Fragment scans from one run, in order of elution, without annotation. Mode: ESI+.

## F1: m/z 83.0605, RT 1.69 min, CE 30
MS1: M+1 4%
56.050:2 83.061:100

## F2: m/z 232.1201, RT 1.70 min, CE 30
110.060:12 152.071:100

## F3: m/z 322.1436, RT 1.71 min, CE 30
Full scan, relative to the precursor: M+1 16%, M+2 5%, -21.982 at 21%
142.120:68 200.237:75 210.795:79 277.085:100 304.161:85

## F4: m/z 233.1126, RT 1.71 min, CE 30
110.060:5 111.064:9 152.071:11 153.074:100

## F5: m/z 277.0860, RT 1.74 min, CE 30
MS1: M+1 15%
93.056:40 199.033:100 211.155:40

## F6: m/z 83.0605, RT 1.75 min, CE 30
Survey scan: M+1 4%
56.050:2 83.061:100

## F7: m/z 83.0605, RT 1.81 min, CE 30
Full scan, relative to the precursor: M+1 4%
56.050:2 83.061:100

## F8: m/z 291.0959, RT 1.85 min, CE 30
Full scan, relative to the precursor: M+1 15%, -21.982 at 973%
291.096:100 291.127:3 291.273:1

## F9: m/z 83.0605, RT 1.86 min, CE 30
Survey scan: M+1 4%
56.050:2 83.061:100

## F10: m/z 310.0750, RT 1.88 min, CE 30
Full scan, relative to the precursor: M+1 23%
229.111:9 230.118:100 310.075:22

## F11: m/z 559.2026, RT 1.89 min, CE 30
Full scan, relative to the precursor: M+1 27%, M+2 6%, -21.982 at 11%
196.912:5 291.096:100

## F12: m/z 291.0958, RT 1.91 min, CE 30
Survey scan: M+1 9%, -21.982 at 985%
72.771:1 291.096:100

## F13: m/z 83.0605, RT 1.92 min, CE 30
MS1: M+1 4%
56.050:2 83.061:100

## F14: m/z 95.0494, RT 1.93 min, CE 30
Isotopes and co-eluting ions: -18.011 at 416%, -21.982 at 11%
67.054:21 95.049:100

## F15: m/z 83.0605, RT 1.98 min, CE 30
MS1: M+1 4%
56.050:2 83.061:100

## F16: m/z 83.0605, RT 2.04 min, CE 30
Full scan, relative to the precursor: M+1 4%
56.050:2 83.060:100

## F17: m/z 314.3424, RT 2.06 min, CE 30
196.928:6 197.093:3 211.108:26 269.114:58 304.181:2 314.343:100

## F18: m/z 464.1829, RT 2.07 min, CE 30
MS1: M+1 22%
164.071:20 231.113:8 234.077:42 255.113:18 257.130:11 283.108:29 332.140:5 341.114:4 391.153:13 404.161:100 405.169:8 420.194:4 446.170:11 464.180:72

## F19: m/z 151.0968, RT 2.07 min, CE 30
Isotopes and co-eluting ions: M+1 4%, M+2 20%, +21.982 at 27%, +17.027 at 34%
89.060:100

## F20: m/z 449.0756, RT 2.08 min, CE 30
145.029:4 163.039:100 221.131:2 242.997:23

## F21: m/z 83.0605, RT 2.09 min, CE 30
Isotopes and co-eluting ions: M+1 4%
56.050:2 83.061:100

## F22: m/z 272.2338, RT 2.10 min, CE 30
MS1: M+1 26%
100.112:43 169.919:4 209.165:16 227.176:100

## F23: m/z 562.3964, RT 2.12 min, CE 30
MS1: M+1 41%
162.008:51 245.228:82 263.238:100 337.270:69 435.079:58

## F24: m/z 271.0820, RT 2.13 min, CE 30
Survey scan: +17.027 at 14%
101.024:18 127.039:75 154.087:25 165.055:100 179.071:22 183.066:52 193.050:24 207.066:21 225.076:86 235.061:83 238.110:15 253.073:57 256.121:80 271.079:75

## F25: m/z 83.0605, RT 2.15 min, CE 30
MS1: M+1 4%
56.050:2 83.061:100

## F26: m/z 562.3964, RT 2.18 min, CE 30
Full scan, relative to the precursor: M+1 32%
75.091:24 197.964:100 263.239:35 304.183:26 321.311:23 518.420:23

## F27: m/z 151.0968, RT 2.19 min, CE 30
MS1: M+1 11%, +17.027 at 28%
89.060:100 151.097:8

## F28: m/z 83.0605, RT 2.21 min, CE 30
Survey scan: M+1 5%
56.050:2 83.060:100

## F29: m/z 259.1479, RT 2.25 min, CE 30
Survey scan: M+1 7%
53.002:61 72.081:100 80.980:66 99.044:97 259.147:86

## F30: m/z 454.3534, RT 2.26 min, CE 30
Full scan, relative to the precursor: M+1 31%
52.076:26 198.037:26 199.953:100 353.817:30 454.350:36

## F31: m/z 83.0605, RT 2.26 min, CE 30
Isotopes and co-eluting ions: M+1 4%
56.050:2 83.061:100

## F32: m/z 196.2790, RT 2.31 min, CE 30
81.070:77 84.045:100 95.086:96

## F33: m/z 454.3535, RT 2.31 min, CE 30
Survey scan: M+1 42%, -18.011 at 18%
90.005:33 198.766:100 229.192:33 246.168:38 304.180:42

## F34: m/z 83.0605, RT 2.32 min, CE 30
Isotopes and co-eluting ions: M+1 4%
56.050:2 83.060:100

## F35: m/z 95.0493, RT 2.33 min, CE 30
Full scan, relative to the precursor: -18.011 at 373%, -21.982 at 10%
67.055:53 95.050:100

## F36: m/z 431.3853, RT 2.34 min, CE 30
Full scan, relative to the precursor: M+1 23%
67.054:11 70.065:100 71.068:13 200.172:15

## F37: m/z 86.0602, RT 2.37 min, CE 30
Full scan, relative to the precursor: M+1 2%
69.034:5 86.060:100

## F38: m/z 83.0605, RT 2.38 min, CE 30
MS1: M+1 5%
56.050:2 83.061:100

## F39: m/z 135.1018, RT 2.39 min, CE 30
73.065:100

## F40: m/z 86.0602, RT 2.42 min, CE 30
86.060:100 86.097:11

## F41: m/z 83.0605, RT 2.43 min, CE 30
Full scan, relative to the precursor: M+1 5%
56.050:2 83.061:100

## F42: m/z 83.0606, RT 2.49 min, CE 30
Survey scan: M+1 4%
56.050:2 83.061:100

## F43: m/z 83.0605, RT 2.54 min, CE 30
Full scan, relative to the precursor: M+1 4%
56.050:2 83.061:100

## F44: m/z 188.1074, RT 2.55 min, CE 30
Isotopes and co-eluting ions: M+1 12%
144.081:1 188.107:100

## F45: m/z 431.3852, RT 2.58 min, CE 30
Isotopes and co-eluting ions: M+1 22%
52.019:37 70.065:80 81.070:90 94.969:40 95.086:100 97.101:42 116.138:39 304.185:62

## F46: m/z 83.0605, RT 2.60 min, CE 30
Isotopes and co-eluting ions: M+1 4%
56.050:2 83.061:100

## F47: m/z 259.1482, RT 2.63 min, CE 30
54.049:17 73.028:16 76.039:18 86.097:39 99.044:30 115.039:19 142.123:38 156.102:28 213.075:22 259.147:100

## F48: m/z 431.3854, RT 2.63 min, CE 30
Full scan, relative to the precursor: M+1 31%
62.901:31 67.054:32 70.065:56 81.070:37 86.038:28 95.086:100 173.133:32 325.848:31

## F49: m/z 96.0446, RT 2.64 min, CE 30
79.042:26 96.045:100

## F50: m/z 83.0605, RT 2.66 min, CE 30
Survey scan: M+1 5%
56.050:2 83.061:100

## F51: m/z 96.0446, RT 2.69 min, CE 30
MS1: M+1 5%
79.042:28 96.045:100

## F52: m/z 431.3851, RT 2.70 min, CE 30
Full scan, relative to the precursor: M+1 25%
81.070:99 95.086:100 131.926:75 228.196:90

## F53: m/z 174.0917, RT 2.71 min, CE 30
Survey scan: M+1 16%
174.055:1 174.092:100 174.126:2

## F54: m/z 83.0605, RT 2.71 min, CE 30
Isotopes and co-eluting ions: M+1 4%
56.050:2 83.060:100

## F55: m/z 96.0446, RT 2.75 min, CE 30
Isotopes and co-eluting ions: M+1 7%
79.042:27 96.045:100

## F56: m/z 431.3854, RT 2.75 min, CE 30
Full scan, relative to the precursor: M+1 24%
81.070:86 95.086:100 107.984:54 175.148:89 201.896:67 259.867:55

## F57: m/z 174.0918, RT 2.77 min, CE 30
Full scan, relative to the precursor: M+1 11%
174.092:100 174.128:1

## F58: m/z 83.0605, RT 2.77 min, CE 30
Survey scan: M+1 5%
56.050:2 83.061:100

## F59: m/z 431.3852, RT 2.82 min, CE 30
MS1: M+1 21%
63.080:45 67.054:46 81.070:100 95.086:78 109.102:58 222.971:53 228.197:52

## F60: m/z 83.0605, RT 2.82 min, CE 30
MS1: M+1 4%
56.050:2 83.061:100

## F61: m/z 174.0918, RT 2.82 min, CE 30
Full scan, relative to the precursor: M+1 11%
174.056:1 174.092:100 174.128:2

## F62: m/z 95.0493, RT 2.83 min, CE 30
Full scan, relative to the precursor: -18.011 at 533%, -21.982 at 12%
67.054:20 95.049:100

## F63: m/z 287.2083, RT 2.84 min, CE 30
62.059:22 197.129:100 225.125:38 259.167:31

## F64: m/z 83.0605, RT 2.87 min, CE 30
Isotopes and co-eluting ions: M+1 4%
56.050:2 83.061:100

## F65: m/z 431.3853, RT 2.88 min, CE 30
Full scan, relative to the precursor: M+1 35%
70.065:58 95.086:100 102.017:47 201.908:54 295.253:60 330.321:49 411.751:54

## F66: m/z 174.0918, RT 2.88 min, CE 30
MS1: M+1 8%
174.055:1 174.092:100 174.127:5

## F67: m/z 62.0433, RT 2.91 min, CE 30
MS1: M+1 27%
62.037:59 62.043:100

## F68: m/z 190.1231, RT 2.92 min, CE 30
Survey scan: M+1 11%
190.123:100

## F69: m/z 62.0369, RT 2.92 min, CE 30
62.037:62 62.043:100

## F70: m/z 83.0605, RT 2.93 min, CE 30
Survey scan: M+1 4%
56.050:2 83.061:100

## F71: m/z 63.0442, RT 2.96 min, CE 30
63.044:100

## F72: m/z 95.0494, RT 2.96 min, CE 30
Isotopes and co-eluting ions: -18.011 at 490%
67.054:14 95.049:100

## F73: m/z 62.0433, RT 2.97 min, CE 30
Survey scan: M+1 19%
62.037:66 62.043:100

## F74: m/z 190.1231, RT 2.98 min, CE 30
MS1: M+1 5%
144.103:1 153.962:1 190.123:100

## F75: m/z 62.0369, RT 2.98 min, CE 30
62.037:73 62.043:100

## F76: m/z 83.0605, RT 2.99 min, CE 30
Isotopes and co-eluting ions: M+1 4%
56.050:2 83.061:100

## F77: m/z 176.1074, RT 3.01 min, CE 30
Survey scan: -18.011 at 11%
62.054:1 176.107:100

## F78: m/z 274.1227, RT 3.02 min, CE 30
61.040:100 66.098:4 141.000:7 158.027:24 214.089:42

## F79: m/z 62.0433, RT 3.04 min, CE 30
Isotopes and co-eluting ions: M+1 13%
62.037:66 62.043:100

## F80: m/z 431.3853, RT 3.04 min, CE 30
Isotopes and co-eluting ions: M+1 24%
147.859:99 208.094:100 210.147:96

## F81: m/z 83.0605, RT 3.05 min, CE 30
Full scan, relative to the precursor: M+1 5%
56.050:2 83.060:100

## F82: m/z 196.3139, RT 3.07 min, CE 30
81.070:75 84.045:100 95.086:87

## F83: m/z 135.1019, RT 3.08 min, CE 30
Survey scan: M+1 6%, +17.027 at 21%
70.945:18 73.065:29 82.090:19 89.119:18 121.115:19 135.100:100

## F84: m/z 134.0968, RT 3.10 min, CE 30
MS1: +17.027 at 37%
54.989:1 58.103:1 70.011:1 76.187:1 92.337:1 117.747:1 134.097:100

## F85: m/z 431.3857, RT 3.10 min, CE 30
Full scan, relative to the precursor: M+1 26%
57.975:61 63.893:52 81.070:100 83.085:72 95.085:63 98.060:51 109.101:60 228.195:73 303.822:59 312.292:79 413.288:70

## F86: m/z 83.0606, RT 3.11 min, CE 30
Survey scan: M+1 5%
56.050:2 83.061:100

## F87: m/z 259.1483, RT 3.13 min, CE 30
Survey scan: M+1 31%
180.796:11 193.050:53 214.108:100 223.060:14 259.149:61

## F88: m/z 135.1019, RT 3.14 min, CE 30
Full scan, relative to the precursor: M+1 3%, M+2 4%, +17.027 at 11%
56.731:7 64.697:6 69.488:6 72.634:6 73.065:7 96.726:6 135.100:100

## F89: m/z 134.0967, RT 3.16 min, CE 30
81.037:1 134.097:100

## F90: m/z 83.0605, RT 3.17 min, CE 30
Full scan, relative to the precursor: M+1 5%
56.050:2 83.061:100

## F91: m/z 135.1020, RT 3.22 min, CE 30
52.338:9 99.276:10 135.100:100

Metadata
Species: Homo sapiens
MS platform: Thermo Q Exactive Plus Orbitrap
Method: HILIC, positive mode
Material: jejunum lumen supernatant
Time: time point 11
Run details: factor: Time point 11
Dataset: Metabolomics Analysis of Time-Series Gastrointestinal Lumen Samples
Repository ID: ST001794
